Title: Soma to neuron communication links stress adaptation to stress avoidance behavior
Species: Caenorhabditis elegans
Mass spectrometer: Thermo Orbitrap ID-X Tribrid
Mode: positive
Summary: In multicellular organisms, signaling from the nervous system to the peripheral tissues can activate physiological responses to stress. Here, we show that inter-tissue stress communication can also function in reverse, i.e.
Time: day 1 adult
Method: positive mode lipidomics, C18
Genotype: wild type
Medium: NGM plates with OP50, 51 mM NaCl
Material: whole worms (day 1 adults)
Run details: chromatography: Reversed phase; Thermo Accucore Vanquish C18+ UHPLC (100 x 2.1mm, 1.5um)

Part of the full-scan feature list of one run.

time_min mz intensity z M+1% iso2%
15.65 610.5405 1.1e6 1 43 -
15.65 688.5875 5.6e5 1 49 -
15.65 448.2904 3.6e5 1 26 -
15.65 390.2486 3.6e5 1 22 -
15.65 634.5406 3.4e5 1 47 -
15.65 432.2955 2.2e5 - - -
15.65 306.1911 2.1e5 - - -
15.65 462.3061 2.0e5 - - -
15.65 714.6243 1.9e5 1 48 -
15.68 798.6369 2.0e6 1 59 15
15.68 436.3421 1.4e6 1 27 -
15.68 756.5896 1.2e6 1 49 -
15.68 346.2224 4.5e5 - - -
15.68 406.2435 4.3e5 - - -
15.68 665.5117 4.2e5 1 46 -
15.68 708.5116 3.8e5 1 49 -
15.68 408.2591 3.5e5 - - -
15.68 404.2642 3.4e5 1 21 -
15.68 376.2329 3.3e5 1 19 -
15.68 350.2173 3.2e5 - - -
15.68 334.2224 2.9e5 - - -
15.68 750.5585 2.8e5 1 58 -
15.68 392.2644 2.5e5 - - -
15.68 352.2330 2.3e5 - - -
15.68 374.2537 2.2e5 - - -
15.68 462.2697 2.0e5 - - -
15.68 304.1755 2.0e5 - - -
15.68 418.2799 1.9e5 - - -
15.71 677.5113 2.6e6 1 48 9
15.71 852.6472 1.5e6 1 57 15
15.71 698.5718 7.0e5 1 48 -
15.71 744.5898 6.3e5 1 43 -
15.71 413.2661 5.2e5 - - -
15.71 478.3890 4.5e5 1 28 -
15.71 364.2330 4.1e5 - - -
15.71 353.3048 3.5e5 - - -
15.71 380.2279 3.0e5 - - -
15.71 464.2853 2.4e5 - - -
15.71 713.5826 2.3e5 - - -
15.71 693.4856 2.2e5 - - -
15.71 446.2747 2.2e5 - - -
15.71 348.2017 2.1e5 - - -
15.73 764.5821 1.8e6 1 52 -
15.73 792.6128 5.5e5 1 51 -
15.73 290.1597 3.1e5 - - -
15.73 655.5298 2.7e5 1 45 -
15.73 566.5507 2.2e5 - - -
15.73 804.6119 1.9e5 - - -
15.76 752.5559 1.3e6 1 43 -
15.76 817.6785 4.8e5 1 43 -
15.76 969.7114 4.1e5 1 63 -
15.76 598.5776 2.8e5 1 53 -
15.76 805.6100 2.6e5 1 62 -
15.78 720.5538 8.3e5 1 56 -
15.78 636.5713 6.2e5 1 41 -
15.78 686.5927 4.2e5 1 37 -
15.78 619.5451 4.2e5 1 43 -
15.78 664.6026 3.6e5 1 46 -
15.78 778.5742 2.8e5 1 48 -
15.78 831.6944 2.8e5 1 55 -
15.78 494.4930 2.8e5 - - -
15.78 1422.1257 2.3e5 1 105 50
15.78 677.5979 2.1e5 - - -
15.78 903.7264 2.0e5 1 58 -
15.81 596.5612 1.6e6 1 45 -
15.81 808.5848 1.4e6 1 55 -
15.81 578.5505 8.8e5 1 45 12
15.81 826.6314 6.6e5 1 52 -
15.81 623.5244 1.9e5 - - -
15.83 742.5744 2.3e6 1 54 -
15.83 1492.1302 1.6e6 1 97 51
15.83 649.5595 5.5e5 1 27 -
15.83 768.5508 4.9e5 1 43 -
15.83 1446.1259 4.7e5 1 86 56
15.83 786.6004 4.6e5 1 47 -
15.83 858.6236 3.5e5 1 52 -
15.83 860.6838 2.7e5 1 56 -
15.83 1438.1204 2.6e5 1 93 -
15.83 780.5899 2.4e5 1 50 -
15.83 1488.1356 2.1e5 1 100 -
15.83 833.6739 2.1e5 - - -
15.86 1463.1235 8.8e5 1 59 22
15.86 804.6383 7.3e5 - - -
15.86 834.6692 5.4e5 1 62 -
15.86 544.4934 3.4e5 - - -
15.86 1484.1417 2.7e5 1 109 52
15.86 658.5615 2.4e5 1 55 -
15.86 738.5408 1.9e5 1 63 -
15.88 784.5845 1.0e6 1 44 -
15.88 1470.1256 4.1e5 1 102 65
15.88 844.6890 4.1e5 1 49 -
15.88 776.5560 2.7e5 1 44 -
15.91 872.6843 1.9e6 1 54 17
15.91 791.6631 1.3e6 1 54 15
15.91 836.6130 8.4e5 1 55 -
15.91 773.6900 5.6e5 - - -
15.93 760.6209 1.0e6 1 53 12
15.93 773.6062 1.0e6 1 49 -
15.93 1489.2038 6.0e5 1 106 63
15.96 628.5872 2.0e6 1 43 10
15.96 831.7058 1.8e6 1 43 15
15.96 610.5403 1.2e6 1 40 -
15.96 406.3034 2.2e5 - - -
15.98 852.6466 8.8e5 1 61 -
15.98 664.5874 6.8e5 1 53 -
15.98 807.6846 2.9e5 - - -
15.98 1415.1591 2.5e5 - - -
16.01 714.6241 8.5e5 1 45 -
16.01 641.5112 4.8e5 1 39 -
16.01 742.6560 2.7e5 - - -
16.04 764.5823 1.4e6 1 47 86
16.04 796.5847 8.1e5 1 50 -
16.04 556.5662 7.9e5 - - -
16.04 433.4766 7.8e5 - - -
16.04 493.4978 6.8e5 - - -
16.04 670.6339 5.2e5 - - -
16.04 413.2660 4.7e5 - - -
16.04 622.5767 3.0e5 - - -
16.04 603.4958 2.6e5 - - -
16.04 688.5506 2.6e5 - - -
16.06 835.6893 1.5e6 1 45 13
16.06 598.5403 1.2e6 1 43 -
16.06 684.6133 6.5e5 1 52 -
16.06 761.6528 3.9e5 1 55 -
16.06 554.5504 2.4e5 - - -
16.09 691.5842 1.9e6 1 44 -
16.09 808.6266 7.3e5 1 42 25
16.09 759.6369 6.9e5 1 43 -
16.09 525.5604 6.4e5 - - -
16.09 655.6234 3.3e5 - - -
16.09 489.5392 3.0e5 - - -
16.11 712.6447 1.8e6 1 52 -
16.11 756.7071 1.4e6 1 54 12
16.11 497.5290 1.3e6 1 38 -
16.11 461.5079 8.6e5 1 40 -
16.11 1338.1982 7.1e5 1 102 -
16.11 1360.1797 6.9e5 1 97 -
16.11 770.7227 4.5e5 1 53 -
16.11 1473.2668 4.4e5 - - -
16.11 624.5924 3.6e5 1 43 -
16.11 1471.2270 3.2e5 - - -
16.11 1384.2593 2.6e5 - - -
16.11 1455.2412 2.4e5 1 127 -
16.11 1142.6447 2.4e5 1 110 78
16.11 606.5813 2.1e5 - - -
16.11 803.6132 2.1e5 - - -
16.11 742.6913 2.1e5 - - -
16.11 728.6758 2.0e5 1 44 -
16.14 776.6159 2.6e6 1 45 13
16.14 825.6447 4.9e5 1 51 -
16.14 714.5669 4.8e5 - - -
16.16 800.6159 7.5e5 1 43 -
16.16 812.6526 5.9e5 1 46 -
16.16 738.5405 3.4e5 - - -
16.16 1473.1435 3.0e5 1 77 -
16.16 1434.1231 3.0e5 1 107 62
16.19 686.5715 2.0e6 1 48 -
16.19 648.5561 1.3e6 - - -
16.19 325.2734 5.0e5 - - -
16.19 778.5717 2.2e5 - - -
16.19 348.2015 2.2e5 - - -
16.21 840.6469 1.6e6 1 49 18
16.21 741.5539 1.4e6 - - -
16.21 341.3046 8.4e5 1 21 -
16.21 643.5295 6.9e5 1 63 -
16.21 1308.0336 6.0e5 1 84 -
16.21 701.5824 6.0e5 1 46 -
16.21 681.4844 5.4e5 1 39 -
16.21 615.4964 4.5e5 1 52 -
16.21 638.5723 4.1e5 - - -
16.21 1258.0184 3.5e5 - - -
16.21 285.2212 2.1e5 - - -
16.21 374.2172 2.1e5 - - -
16.24 784.5846 5.7e5 1 56 -
16.24 740.5819 4.7e5 - - -
16.24 478.3888 4.1e5 - - -
16.24 743.5530 3.3e5 - - -
16.24 790.5975 2.7e5 - - -
16.26 672.6498 9.4e5 1 51 -
16.26 525.5603 8.1e5 1 40 -
16.26 507.5496 5.0e5 - - -
16.26 655.6232 5.0e5 1 43 -
16.26 676.5297 4.5e5 - - -
16.26 346.2223 4.2e5 - - -
16.26 437.3453 4.1e5 - - -
16.26 406.2433 4.0e5 1 28 -
16.26 364.2329 3.8e5 - - -
16.26 700.6811 3.4e5 1 48 -
16.26 794.5664 3.1e5 1 50 -
16.26 448.2903 3.0e5 - - -
16.26 408.2590 2.9e5 - - -
16.26 464.2851 2.5e5 - - -
16.26 334.2223 2.5e5 - - -
16.26 392.2643 2.3e5 - - -
16.26 388.2692 2.3e5 - - -
16.26 959.7164 2.0e5 1 59 -
16.29 818.6708 1.5e6 1 52 -
16.31 704.5587 1.3e6 1 45 -
16.31 800.6524 8.5e5 1 47 -
16.31 633.6154 5.0e5 1 41 -
